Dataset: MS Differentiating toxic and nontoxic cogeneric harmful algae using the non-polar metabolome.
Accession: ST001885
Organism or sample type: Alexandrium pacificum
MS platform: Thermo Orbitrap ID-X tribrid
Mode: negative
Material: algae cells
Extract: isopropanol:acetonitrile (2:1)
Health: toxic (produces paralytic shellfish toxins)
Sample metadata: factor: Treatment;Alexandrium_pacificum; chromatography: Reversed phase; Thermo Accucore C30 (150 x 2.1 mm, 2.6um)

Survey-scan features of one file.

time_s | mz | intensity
542 | 656.885 | 1.3e5
542 | 578.868 | 1.1e5
542 | 440.998 | 1.1e5
542 | 351.008 | 8.8e4
543 | 588.897 | 2.4e5
543 | 520.911 | 3.4e5
543 | 405.017 | 1.6e5
546 | 226.995 | 1.1e5
548 | 355.019 | 1.6e5
548 | 320.998 | 9.1e4
549 | 374.906 | 1.3e5
549 | 1062.558 | 9.9e4
552 | 510.882 | 1.3e5
552 | 283.001 | 1.1e5
552 | 397.010 | 8.6e4
555 | 238.932 | 9.1e4
559 | 1337.868 | 1.2e5
560 | 537.018 | 1.4e5
562 | 435.007 | 1.1e5
562 | 351.007 | 9.6e4
562 | 218.989 | 1.0e5
563 | 467.014 | 9.3e4
563 | 373.010 | 2.0e5
564 | 368.999 | 9.8e4
564 | 214.994 | 8.6e4
564 | 350.988 | 9.6e4
565 | 341.004 | 1.7e5
566 | 629.024 | 1.1e5
566 | 368.999 | 1.0e5
568 | 579.027 | 1.1e5
568 | 447.028 | 8.8e4
568 | 415.001 | 9.3e4
570 | 469.030 | 1.5e5
570 | 551.037 | 1.2e5
570 | 268.986 | 1.1e5
570 | 549.018 | 9.4e4
570 | 351.008 | 9.2e4
572 | 565.047 | 1.0e5
577 | 529.031 | 1.0e5
579 | 551.037 | 1.5e5
